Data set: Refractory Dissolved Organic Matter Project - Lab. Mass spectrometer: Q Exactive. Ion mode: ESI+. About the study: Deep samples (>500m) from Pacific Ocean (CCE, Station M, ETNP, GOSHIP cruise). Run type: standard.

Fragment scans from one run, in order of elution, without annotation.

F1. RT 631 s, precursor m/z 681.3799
189.1113[54]
203.1271[82]
211.0937[164]
225.1092[148]
231.1592[45]
253.1409[127]
429.2471[70]
451.2289[769]
452.2371[44]
457.2795[69]
465.2448[133]
471.2973[55]
479.2601[857]
480.2656[52]
493.2756[809]
494.2761[53]
507.2942[31]
681.3792[1000]

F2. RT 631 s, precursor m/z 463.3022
81.0696[6]
95.0854[6]
109.1010[10]
123.1162[5]
135.1162[6]
151.1114[6]
187.1127[5]
349.2357[5]
361.2343[6]
371.1899[6]
389.3059[5]
391.2823[6]
403.2808[18]
413.3073[6]
431.2693[5]
431.3176[7]
445.3282[11]
463.2971[1000]

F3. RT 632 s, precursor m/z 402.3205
58.0489[458]
63.0189[477]
152.0213[806]
190.9541[578]
213.9764[544]
303.1137[519]
306.1607[597]
338.2218[750]
340.7152[573]
370.2790[820]
388.0315[1000]

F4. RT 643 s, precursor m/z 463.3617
87.0439[1000]
95.0853[842]
97.1010[348]
107.0858[613]
109.1011[673]
109.9807[379]
119.0846[562]
121.0655[489]
123.1166[514]
135.1168[588]
147.1163[367]
172.1514[344]
176.8639[348]
179.1078[361]
212.8614[395]
385.3106[389]
431.2733[565]
431.3535[354]

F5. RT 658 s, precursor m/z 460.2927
55.0282[358]
104.8880[365]
121.0997[506]
135.1160[718]
145.0667[375]
189.1276[467]
219.1397[448]
251.8843[760]
326.8332[468]
404.2076[1000]
418.7980[659]
421.1768[420]
455.9975[446]

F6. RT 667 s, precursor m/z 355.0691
73.0463[79]
91.0569[1000]
93.0362[28]
95.0850[32]
109.0674[42]
109.1000[27]
114.0728[272]
133.1025[31]
145.1003[21]
266.9989[26]
268.9775[313]
285.0086[699]
286.9881[244]
299.0434[59]
303.0194[441]
304.9989[71]
339.0392[30]
355.0659[633]

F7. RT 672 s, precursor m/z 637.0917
91.0092[378]
91.0568[429]
125.0401[426]
149.0437[633]
167.0546[946]
167.2097[380]
170.9631[436]
239.0948[1000]
276.9047[695]
319.0504[438]
352.9345[675]
373.2430[448]

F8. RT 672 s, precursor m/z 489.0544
89.0591[37]
91.0567[183]
114.0726[53]
114.1408[48]
121.1003[37]
123.1164[42]
131.0847[41]
133.0999[41]
135.1154[61]
149.0441[66]
167.0547[255]
175.9565[42]
265.0794[85]
377.2048[65]
400.9831[89]
401.3045[86]
418.9930[1000]
489.0592[59]

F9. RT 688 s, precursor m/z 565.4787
281.2936[28]
282.2783[126]
299.3047[30]
309.3252[28]
310.3094[121]
327.3358[28]
433.3284[6]
447.3427[5]
463.3382[5]
505.3471[7]
565.4785[1000]

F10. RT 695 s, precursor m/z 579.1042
447.3438[13]
452.2190[25]
461.3586[12]
475.2462[30]
488.2193[12]
491.2058[22]
492.2118[57]
503.2421[1000]
504.2489[11]
505.2202[23]
507.2733[66]
535.2682[623]
551.2647[90]

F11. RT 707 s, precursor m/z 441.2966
102.1165[13]
116.8741[12]
127.9183[12]
140.1821[15]
171.0037[39]
175.0884[14]
182.8464[13]
189.0150[22]
245.8550[14]
309.9831[13]
315.1554[276]
373.1593[32]
419.3870[12]
441.3015[1000]

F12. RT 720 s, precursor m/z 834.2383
91.0568[308]
149.0442[178]
167.0547[622]
225.0424[281]
239.0940[875]
240.0947[267]
241.0907[183]
285.0093[170]
299.0606[1000]
300.0613[407]
301.0580[446]
355.0685[888]
356.0691[443]
357.0664[605]
359.0273[432]
360.0275[233]
361.0244[321]
373.0801[174]

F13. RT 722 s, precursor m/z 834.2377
91.0567[327]
149.0442[203]
167.0547[667]
225.0422[306]
239.0939[992]
240.0943[264]
241.0914[282]
285.0089[245]
299.0605[1000]
300.0608[409]
301.0579[558]
344.9730[153]
355.0685[743]
356.0688[430]
357.0668[594]
359.0272[435]
360.0271[184]
361.0246[322]

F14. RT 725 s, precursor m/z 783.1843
767.1740[8]
768.1724[7]
781.1856[63]
783.1829[1000]

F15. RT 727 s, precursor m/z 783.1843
60.9755[21]
82.0027[19]
84.9405[19]
107.8588[19]
119.0264[19]
150.1440[20]
173.8317[20]
194.1839[23]
212.2282[19]
245.0274[21]
378.8291[20]
446.3561[20]
514.5141[18]
525.9368[22]
550.6152[20]
590.0901[19]
756.7394[22]
783.1839[1000]

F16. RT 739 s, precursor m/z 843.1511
79.0709[19]
93.0693[21]
119.0846[27]
119.1200[16]
119.1444[20]
133.1017[30]
136.1613[16]
157.8624[17]
237.1233[19]
310.2316[27]
356.0599[19]
359.3104[22]
427.9857[21]
429.2673[19]
453.3018[60]
456.0982[21]
621.9262[20]
843.1503[1000]

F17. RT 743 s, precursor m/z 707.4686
145.9377[51]
172.7992[56]
189.1103[85]
200.1507[52]
211.0928[178]
225.1093[208]
385.1768[125]
408.1807[50]
429.2512[70]
451.2278[700]
483.3670[106]
496.2387[50]
500.4766[52]
505.3501[600]
519.3627[762]
655.2591[54]
672.4378[50]
707.4615[1000]

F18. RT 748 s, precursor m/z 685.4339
670.4096[6]
685.4330[1000]

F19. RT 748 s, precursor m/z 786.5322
52.9686[41]
54.0049[44]
73.9053[52]
101.0843[51]
119.8828[58]
147.8129[53]
186.1116[46]
196.9700[48]
245.7994[55]
268.1833[55]
273.0288[52]
374.2586[77]
640.9332[49]
728.0306[51]
773.5172[56]
786.5302[1000]

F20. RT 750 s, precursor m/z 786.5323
56.9113[31]
152.8401[36]
450.4988[36]
487.3600[39]
503.9875[36]
615.4111[34]
734.5334[44]
786.5317[1000]

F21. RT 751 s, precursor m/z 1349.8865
65.9101[56]
71.9781[53]
115.8540[61]
138.1001[64]
144.8423[69]
301.0698[68]
323.2033[61]
393.6864[107]
685.4308[475]
686.4360[1000]
687.4402[448]
761.9709[67]
858.2111[69]
1021.3093[68]
1137.3043[68]

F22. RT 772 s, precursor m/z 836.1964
91.0567[463]
114.0733[161]
149.0433[231]
167.0548[859]
223.0629[295]
225.0422[307]
239.0941[609]
285.0088[296]
299.0604[1000]
303.0193[203]
344.9765[196]
355.0682[854]
359.0269[638]
373.0828[150]
415.0405[179]
418.9946[791]
475.0013[278]
493.0130[209]

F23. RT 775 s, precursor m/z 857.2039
158.0807[14]
218.1033[14]
635.1452[7]
855.2029[123]
857.2022[1000]

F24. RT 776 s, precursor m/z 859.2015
54.0100[9]
66.0916[10]
68.8977[10]
76.9208[13]
120.0009[11]
152.8478[10]
180.9849[10]
185.0284[11]
409.8052[11]
466.7943[13]
492.2850[10]
534.3436[11]
619.1762[11]
649.8127[13]
680.4548[20]
748.5848[11]
859.2003[1000]

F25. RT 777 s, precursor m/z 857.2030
59.0608[6]
68.9182[6]
158.0798[14]
178.0460[7]
196.7740[7]
207.1141[7]
218.1009[21]
279.2740[7]
299.9033[7]
433.3727[7]
469.8712[7]
499.0540[7]
667.0996[8]
736.4742[6]
855.2004[56]
857.2019[1000]

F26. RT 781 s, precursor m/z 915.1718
50.0125[50]
53.9232[56]
65.8844[52]
68.8986[50]
86.0243[56]
86.9335[57]
106.0555[57]
123.8559[59]
158.1365[58]
238.8600[68]
356.1627[60]
570.1498[64]
661.6100[66]
909.3716[65]
915.1699[1000]

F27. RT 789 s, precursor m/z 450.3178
358.3064[219]
360.3219[1000]
376.3172[27]
404.3128[83]
450.3173[939]

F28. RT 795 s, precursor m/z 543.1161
528.0917[5]
543.1166[1000]

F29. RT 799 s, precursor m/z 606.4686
58.9634[25]
71.0789[21]
75.9728[25]
78.8771[22]
89.1189[25]
107.8620[29]
131.8488[28]
180.9609[29]
196.1216[27]
214.7768[25]
238.0984[23]
276.8494[29]
334.2370[47]
348.2497[442]
479.2752[23]
586.1449[27]
606.4678[1000]

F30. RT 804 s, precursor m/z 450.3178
358.3074[187]
360.3223[969]
376.3173[34]
404.3120[101]
450.3178[1000]

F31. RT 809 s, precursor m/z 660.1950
91.0568[264]
93.0361[569]
114.0719[108]
116.0520[222]
149.0437[246]
153.0717[150]
167.0549[1000]
169.0343[224]
223.0616[89]
239.0926[111]
283.0292[890]
285.0078[189]
299.0605[484]
301.0401[579]
303.0183[132]
344.9754[942]
359.0265[131]
415.0368[453]

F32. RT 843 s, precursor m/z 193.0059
107.9592[56]
120.9805[40]
133.0642[36]
133.1005[36]
146.9738[388]
147.0795[33]
147.1156[28]
151.0750[23]
151.1111[18]
151.9790[35]
165.0892[38]
169.9600[27]
169.9897[1000]
175.0741[38]
175.1100[18]
177.0264[19]
178.9636[99]
193.0059[235]

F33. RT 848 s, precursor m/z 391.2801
68.0007[50]
68.9686[40]
84.8919[52]
149.0228[1000]
167.0340[135]
175.9550[48]
245.9795[52]
273.1080[50]
313.1458[70]
327.1624[51]
327.9696[52]
341.1459[49]
359.1530[46]
359.1888[53]
370.2422[46]
373.1701[49]
378.1897[47]

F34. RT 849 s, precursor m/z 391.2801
51.9993[35]
84.9775[47]
88.8936[43]
89.0983[41]
100.9487[41]
141.1194[40]
146.8780[42]
149.0226[1000]
163.8925[44]
167.0325[132]
192.0649[41]
222.0597[46]
271.1315[68]
331.1538[51]

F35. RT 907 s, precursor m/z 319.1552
187.1104[122]
201.0878[102]
213.1260[131]
217.0848[98]
217.1209[117]
227.1052[154]
231.1000[172]
245.1513[102]
255.1360[121]
259.0952[218]
259.1321[254]
259.1686[91]
273.1105[136]
273.1471[241]
283.1299[105]
301.1059[129]
301.1421[314]
319.1532[1000]

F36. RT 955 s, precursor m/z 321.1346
187.1112[138]
201.0900[186]
215.1064[192]
219.1009[131]
231.1371[128]
233.0802[147]
233.1166[218]
243.1006[247]
247.1326[169]
257.1171[175]
261.1103[354]
275.1257[305]
275.1642[158]
285.1491[132]
289.1088[152]
303.1254[324]
303.1594[285]
321.1359[1000]
